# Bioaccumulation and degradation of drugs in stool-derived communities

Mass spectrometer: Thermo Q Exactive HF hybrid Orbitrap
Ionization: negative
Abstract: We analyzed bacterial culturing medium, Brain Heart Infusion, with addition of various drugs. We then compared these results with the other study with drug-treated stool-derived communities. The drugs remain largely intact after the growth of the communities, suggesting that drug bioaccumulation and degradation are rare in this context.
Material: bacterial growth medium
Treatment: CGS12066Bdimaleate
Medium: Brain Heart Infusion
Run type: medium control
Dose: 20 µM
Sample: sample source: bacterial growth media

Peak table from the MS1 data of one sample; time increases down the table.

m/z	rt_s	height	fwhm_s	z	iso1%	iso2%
159.845	133	3.9e5	5	-	-	-
185.165	133	3.8e5	4	-	-	-
469.231	133	3.5e5	3	-	-	-
602.332	133	3.4e5	3	-	-	-
651.326	133	3.3e5	3	-	-	-
285.146	133	3.2e5	3	-	-	-
170.833	133	2.5e5	4	-	-	-
255.035	133	2.5e5	2	-	-	-
285.076	133	2.5e5	3	-	-	-
293.091	133	2.4e5	5	-	-	-
384.169	133	2.4e5	2	-	-	-
168.832	133	2.3e5	3	-	-	-
269.037	133	2.3e5	3	-	-	-
139.025	133	2.1e5	3	-	-	-
134.864	133	2.0e5	6	-	-	-
504.224	133	1.8e5	3	-	-	-
83.530	133	1.7e5	3	-	-	-
83.529	133	1.7e5	3	-	-	-
74.536	133	1.6e5	2	-	-	-
407.207	133	1.6e5	3	-	-	-
353.112	133	1.6e5	4	-	-	-
74.535	133	1.5e5	3	-	-	-
482.262	133	1.5e5	3	-	-	-
303.067	133	1.4e5	3	-	-	-
564.260	133	1.2e6	3	1	33	35
155.865	133	1.0e6	5	-	-	-
687.420	133	7.6e5	3	1	32	-
82.971	133	7.1e5	2	-	-	-
429.182	133	6.0e5	5	-	-	-
174.946	133	3.7e5	3	-	-	-
428.189	133	3.1e5	4	-	-	-
246.098	133	3.0e5	6	-	-	-
115.920	133	2.9e5	6	-	-	-
320.135	133	2.5e5	2	-	-	-
310.118	133	1.8e5	3	-	-	-
154.868	133	1.8e5	5	-	-	-
254.151	133	1.6e5	3	-	-	-
137.071	133	1.5e5	2	-	-	-
336.170	134	1.4e6	5	1	14	35
453.195	134	6.4e5	3	1	23	26
417.218	134	6.4e5	3	1	23	-
70.945	134	5.3e5	4	-	-	-
557.332	134	5.0e5	2	-	-	-
274.141	134	3.3e5	3	-	-	-
482.298	134	3.3e5	2	-	-	-
135.894	134	3.0e5	4	-	-	-
270.146	134	2.7e5	2	-	-	-
328.113	134	2.4e5	3	-	-	-
164.875	134	1.7e5	4	-	-	-
66.284	134	1.7e5	3	-	-	-
132.899	134	1.4e5	3	-	-	-
164.798	134	1.3e5	5	-	-	-
290.139	134	8.6e5	2	-	-	-
136.891	134	6.2e5	4	-	-	-
372.144	134	4.8e5	2	-	-	-
326.115	134	3.7e5	3	-	-	-
261.055	134	3.1e5	4	-	-	-
87.972	134	2.7e5	3	-	-	-
264.099	134	2.7e5	2	-	-	-
316.060	134	1.8e5	3	-	-	-
198.954	134	1.7e5	2	-	-	-
144.969	134	1.6e5	2	-	-	-
468.247	134	1.4e5	3	-	-	-
82.971	134	1.3e6	2	-	-	-
332.126	134	6.8e5	3	-	-	-
142.972	134	5.1e5	3	-	-	-
327.135	134	4.4e5	3	-	-	-
72.942	134	4.2e5	3	-	-	-
140.975	134	3.8e5	3	-	-	-
363.111	134	2.7e5	2	-	-	-
195.976	134	2.7e5	3	-	-	-
193.979	134	2.5e5	3	-	-	-
89.969	134	2.0e5	2	-	-	-
197.973	134	1.8e5	2	-	-	-
374.141	134	1.5e5	3	-	-	-
329.127	135	1.2e6	2	1	14	31
227.069	135	7.1e5	2	-	-	-
251.059	135	5.5e5	2	-	-	-
156.846	135	2.2e5	2	-	-	-
115.039	135	1.7e5	6	-	-	-
427.185	135	1.6e6	5	-	-	-
200.067	135	1.2e6	2	-	-	-
89.024	135	1.1e6	6	-	-	-
315.057	135	1.1e6	4	-	-	-
328.094	135	1.0e6	2	-	-	-
221.024	135	9.1e5	2	-	-	-
238.041	135	7.6e5	2	-	-	-
170.057	135	6.6e5	2	-	-	-
362.186	135	6.6e5	2	-	-	-
488.262	135	6.0e5	3	-	-	-
215.082	135	5.4e5	2	-	-	-
290.104	135	5.4e5	2	-	-	-
158.045	135	5.4e5	3	-	-	-
373.177	135	5.3e5	2	-	-	-
239.044	135	4.3e5	2	-	-	-
279.099	135	3.7e5	3	-	-	-
449.181	135	3.7e5	2	-	-	-
319.094	135	2.9e5	2	-	-	-
172.957	135	2.7e5	4	-	-	-
159.029	135	2.6e5	4	-	-	-
212.056	135	2.5e5	5	-	-	-
265.083	135	2.4e5	2	-	-	-
217.083	135	2.4e5	2	-	-	-
231.044	135	2.0e5	2	-	-	-
285.157	135	1.9e5	2	-	-	-
322.097	135	1.8e5	2	-	-	-
193.090	135	1.7e5	3	-	-	-
443.288	135	1.4e5	3	-	-	-
494.263	135	1.3e5	2	-	-	-
166.832	136	1.6e6	5	-	-	-
405.155	136	1.6e6	2	-	-	-
369.178	136	1.3e6	2	-	-	-
245.114	136	1.1e6	2	-	-	-
368.087	136	8.8e5	2	-	-	-
247.049	136	7.6e5	2	-	-	-
300.157	136	7.3e5	2	-	-	-
527.192	136	6.4e5	2	-	-	-
370.154	136	6.1e5	5	1	23	-
231.098	136	5.9e5	5	-	-	-
334.177	136	5.5e5	2	-	-	-
423.181	136	5.4e5	2	-	-	-
407.152	136	5.2e5	2	-	-	-
221.033	136	4.8e5	2	-	-	-
257.114	136	4.7e5	2	-	-	-
152.002	136	4.3e5	2	-	-	-
167.001	136	4.3e5	2	-	-	-
254.067	136	3.8e5	2	-	-	-
330.167	136	3.8e5	2	-	-	-
425.193	136	3.7e5	2	-	-	-
462.246	136	3.6e5	2	-	-	-
228.037	136	3.5e5	3	-	-	-
483.246	136	3.5e5	5	-	-	-
368.177	136	3.3e5	2	-	-	-
322.118	136	3.1e5	2	-	-	-
183.082	136	3.1e5	4	-	-	-
491.215	136	3.0e5	2	-	-	-
112.040	136	2.8e5	2	-	-	-
247.076	136	2.5e5	2	-	-	-
247.039	136	2.3e5	2	-	-	-
451.178	136	2.2e5	2	-	-	-
146.045	136	2.1e5	6	-	-	-
284.125	136	1.7e5	2	-	-	-
105.018	136	1.7e5	3	-	-	-
229.083	136	1.4e5	2	-	-	-
199.108	136	1.4e5	3	-	-	-
88.003	136	1.3e5	5	-	-	-
117.018	136	1.4e6	15	1	6	-
252.057	136	9.0e5	2	-	-	-
366.180	136	7.5e5	2	-	-	-
215.067	136	6.7e5	2	-	-	-
466.231	136	5.1e5	2	-	-	-
442.231	136	4.9e5	2	-	-	-
316.151	136	4.4e5	6	-	-	-
352.129	136	3.0e5	2	-	-	-
360.178	136	2.2e5	9	-	-	-
364.185	136	2.0e5	3	-	-	-
285.000	136	1.3e5	3	-	-	-
314.209	137	1.3e6	2	-	-	-
457.163	137	3.6e5	2	-	-	-
252.112	137	3.2e5	2	-	-	-
293.140	137	2.8e5	2	-	-	-
180.066	137	2.6e5	2	-	-	-
279.013	137	9.7e5	2	-	-	-
68.995	137	7.7e5	2	-	-	-
95.807	137	2.6e5	2	-	-	-
415.202	137	2.1e5	5	-	-	-
236.104	137	1.9e5	2	-	-	-
118.930	137	1.6e6	4	-	-	-
406.118	137	1.3e6	2	-	-	-
445.129	137	1.2e6	2	-	-	-
238.004	137	1.1e6	2	-	-	-
241.038	137	5.8e5	2	-	-	-
210.077	137	4.7e5	2	-	-	-
360.977	137	4.5e5	2	-	-	-
116.050	137	4.2e5	2	-	-	-
249.088	137	3.8e5	2	-	-	-
240.001	137	3.8e5	2	-	-	-
362.974	137	3.0e5	2	-	-	-
321.966	137	2.6e5	2	-	-	-
164.664	137	2.0e5	2	-	-	-
72.008	137	1.6e5	2	-	-	-
204.079	137	1.5e5	2	-	-	-
417.226	138	1.0e6	2	1	25	-
454.967	138	7.5e5	2	-	-	-
184.072	138	6.7e5	4	-	-	-
551.320	138	5.9e5	5	1	28	-
120.927	138	5.3e5	3	-	-	-
165.068	138	5.3e5	2	-	-	-
535.029	138	4.4e5	2	-	-	-
208.114	138	4.2e5	2	-	-	-
405.927	138	3.8e5	2	-	-	-
325.000	138	3.3e5	2	-	-	-
292.076	138	3.1e5	2	-	-	-
62.008	138	2.6e5	2	-	-	-
62.009	138	2.4e5	2	-	-	-
543.190	138	2.4e5	2	-	-	-
551.153	138	2.2e5	2	-	-	-
538.929	138	2.2e5	2	-	-	-
489.889	138	2.0e5	2	-	-	-
369.106	138	2.0e5	8	-	-	-
163.482	138	2.0e5	2	-	-	-
144.045	138	1.8e5	4	-	-	-
384.155	138	1.8e5	4	-	-	-
71.761	138	1.4e5	2	-	-	-
92.006	138	1.3e5	17	-	-	-
291.146	138	1.2e6	3	1	14	-
499.917	138	8.1e5	2	-	-	-
397.246	138	7.7e5	4	1	25	-
242.078	138	5.2e5	3	-	-	-
288.084	138	4.1e5	3	-	-	-
410.170	138	3.5e5	3	-	-	-
342.178	138	3.1e5	2	-	-	-
196.072	138	3.0e5	4	-	-	-
238.131	138	3.0e5	2	-	-	-
667.840	138	2.5e5	2	-	-	-
288.851	138	2.3e5	5	-	-	-
501.916	138	2.0e5	2	-	-	-
300.135	138	1.8e5	4	-	-	-
233.155	138	1.8e5	11	-	-	-
333.122	139	3.8e5	1	-	-	-
337.152	139	3.4e5	2	-	-	-
583.879	139	3.2e5	2	-	-	-
214.919	139	3.0e5	3	-	-	-
245.093	139	1.8e5	2	-	-	-
291.099	139	9.3e5	3	-	-	-
247.112	139	7.8e5	2	-	-	-
298.010	139	7.2e5	2	-	-	-
425.205	139	6.4e5	2	-	-	-
431.230	139	5.1e5	3	1	24	-
375.060	139	2.2e5	2	-	-	-
282.156	139	2.1e5	3	-	-	-
153.031	139	2.1e5	2	-	-	-
345.086	139	2.0e5	3	-	-	-
372.812	139	2.0e5	3	-	-	-
454.777	139	1.8e5	3	-	-	-
718.689	139	1.5e5	2	-	-	-
211.062	139	1.5e5	2	-	-	-
464.805	139	1.5e6	2	1	7	37
151.060	139	1.5e6	5	-	-	-
363.179	139	9.6e5	3	1	15	-
548.767	139	9.1e5	2	-	-	-
381.972	139	7.8e5	2	-	-	-
409.184	139	5.5e5	2	1	20	-
465.933	139	5.0e5	2	-	-	-
632.729	139	4.1e5	2	-	-	-
550.765	139	3.5e5	2	-	-	-
549.895	139	3.5e5	2	-	-	-
716.690	139	2.9e5	2	-	-	-
176.092	139	2.5e5	3	-	-	-
634.727	139	2.1e5	2	-	-	-
633.856	139	2.1e5	2	-	-	-
131.084	139	1.8e5	3	-	-	-
538.738	139	1.8e5	3	-	-	-
211.082	139	1.6e5	5	-	-	-
279.084	139	1.5e5	3	-	-	-
800.652	139	1.3e5	2	-	-	-
383.970	139	1.3e5	2	-	-	-
299.138	140	1.3e6	2	-	-	-
197.066	140	7.1e5	5	-	-	-
243.062	140	6.6e5	2	-	-	-
200.067	140	4.8e5	3	-	-	-
170.057	140	3.3e5	3	-	-	-
439.220	140	2.3e5	3	-	-	-
243.171	140	1.6e5	3	-	-	-
119.034	140	6.3e5	7	-	-	-
429.218	140	5.2e5	3	-	-	-
224.115	140	4.0e5	2	-	-	-
468.148	140	2.7e5	3	-	-	-
389.194	140	2.2e5	3	-	-	-
377.112	140	1.3e5	3	-	-	-
311.102	141	1.1e6	3	1	14	7
318.157	141	1.0e6	2	-	-	-
310.151	141	1.0e6	2	1	12	-
293.151	141	7.5e5	4	1	17	-
332.165	141	5.2e5	3	-	-	-
364.163	141	4.5e5	2	-	-	-
196.947	141	2.0e5	5	-	-	-
141.066	141	1.4e5	2	-	-	-
333.178	141	6.2e5	2	-	-	-
287.173	141	4.7e5	2	-	-	-
395.063	141	2.0e5	2	-	-	-
124.040	141	1.8e5	10	-	-	-
498.203	141	1.6e5	2	-	-	-
228.088	141	1.3e5	2	-	-	-
357.215	142	5.4e5	3	1	24	-
210.124	142	4.5e5	3	-	-	-
185.045	142	4.1e5	2	-	-	-
237.099	142	3.0e5	3	-	-	-
362.176	142	4.5e5	2	-	-	-
130.058	142	3.0e5	3	-	-	-
263.117	142	2.4e5	2	-	-	-
94.994	142	2.2e5	4	-	-	-
279.099	142	2.1e5	2	-	-	-
228.137	142	2.1e5	3	-	-	-
218.103	142	1.4e5	3	-	-	-
323.149	142	1.4e5	3	-	-	-
113.024	142	1.3e6	3	-	-	-
527.247	142	1.3e6	2	1	19	-
71.013	142	8.7e5	3	-	-	-
143.034	142	8.5e5	3	-	-	-
265.989	142	8.0e5	2	-	-	-
360.131	142	7.3e5	2	1	14	22
336.170	142	7.0e5	2	1	14	-
364.188	142	6.5e5	3	1	13	-
210.088	142	6.4e5	2	-	-	-
229.083	142	6.3e5	2	-	-	-
101.024	142	6.0e5	3	-	-	-
201.088	142	5.5e5	2	-	-	-
480.257	142	5.1e5	3	1	26	-
491.194	142	5.0e5	2	1	17	-
406.105	142	5.0e5	3	1	21	-
448.230	142	4.8e5	3	1	19	-
348.160	142	4.5e5	3	1	16	-
360.099	142	4.4e5	2	-	-	-
361.107	142	4.4e5	2	1	13	-
401.241	142	4.4e5	2	-	-	-
61.987	142	4.0e5	3	-	-	-
377.193	142	3.8e5	3	-	-	-
334.177	142	3.8e5	2	-	-	-
172.061	142	3.7e5	2	-	-	-
272.125	142	3.4e5	3	-	-	-
128.071	142	3.3e5	5	-	-	-
131.034	142	3.3e5	3	-	-	-
267.986	142	2.9e5	2	-	-	-
356.138	142	2.7e5	2	-	-	-
194.012	142	2.6e5	2	-	-	-
242.052	142	2.6e5	2	-	-	-
389.182	142	2.4e5	2	-	-	-
385.246	142	2.4e5	2	-	-	-
399.189	142	2.4e5	2	-	-	-
317.021	142	2.1e5	2	-	-	-
454.267	142	2.1e5	2	-	-	-
477.283	142	2.1e5	2	-	-	-
149.045	142	2.0e5	3	-	-	-
240.099	142	2.0e5	3	-	-	-
289.141	142	2.0e5	2	-	-	-
415.256	142	2.0e5	2	-	-	-
123.056	142	1.9e5	1	-	-	-
180.899	142	1.8e5	2	-	-	-
260.071	142	1.8e5	3	-	-	-
528.341	142	1.7e5	2	-	-	-
461.241	142	1.7e5	3	-	-	-
206.057	142	1.7e5	3	-	-	-
346.162	142	1.6e5	3	-	-	-
492.257	142	1.6e5	3	-	-	-
413.204	142	1.6e5	2	-	-	-
424.122	142	1.6e5	2	-	-	-
94.980	142	1.5e5	2	-	-	-
140.985	142	1.5e5	3	-	-	-
116.928	142	1.5e5	2	-	-	-
212.056	142	1.3e5	3	-	-	-
184.061	142	1.3e5	6	-	-	-
652.369	142	1.3e5	4	-	-	-
284.125	143	1.6e6	2	1	13	-
266.088	143	8.7e5	2	-	-	-
256.059	143	8.6e5	2	-	-	-
254.067	143	7.6e5	2	1	15	-
189.040	143	5.3e5	3	-	-	-
366.046	143	5.0e5	2	-	-	-
350.172	143	4.0e5	2	-	-	-
354.126	143	3.6e5	2	-	-	-
313.114	143	3.4e5	9	-	-	-
275.089	143	3.4e5	3	-	-	-
220.082	143	3.2e5	3	-	-	-
371.230	143	2.9e5	3	-	-	-
537.305	143	2.8e5	3	-	-	-
352.164	143	2.7e5	2	-	-	-
235.072	143	2.7e5	2	-	-	-
284.071	143	2.7e5	2	-	-	-
258.056	143	2.5e5	2	-	-	-
501.304	143	2.3e5	2	-	-	-
231.098	143	2.2e5	3	-	-	-
274.022	143	2.0e5	2	-	-	-
74.024	143	1.9e5	3	-	-	-
174.077	143	1.7e5	3	-	-	-
211.072	143	1.5e5	3	-	-	-
174.040	143	1.1e6	2	-	-	-
296.099	143	9.8e5	2	-	-	-
279.135	143	8.9e5	3	1	14	-
545.283	143	6.3e5	3	1	28	-
201.124	143	5.3e5	2	-	-	-
364.128	143	4.6e5	3	1	16	37
119.058	143	4.1e5	1	-	-	-
283.069	143	3.9e5	2	-	-	-
395.167	143	3.7e5	2	-	-	-
324.193	143	2.5e5	3	-	-	-
440.252	143	1.9e5	4	-	-	-
429.272	143	1.8e5	3	-	-	-
615.315	143	1.7e5	2	-	-	-
243.146	143	1.6e5	3	-	-	-
334.076	143	1.3e5	3	-	-	-
427.176	144	1.5e6	3	1	17	-
551.284	144	7.5e5	2	1	27	-
356.183	144	7.1e5	4	1	16	-
202.072	144	5.4e5	5	-	-	-
819.428	144	4.8e5	3	1	44	20
241.094	144	4.8e5	4	-	-	-
273.089	144	4.5e5	2	-	-	-
393.200	144	4.4e5	2	-	-	-
399.164	144	4.4e5	2	-	-	-
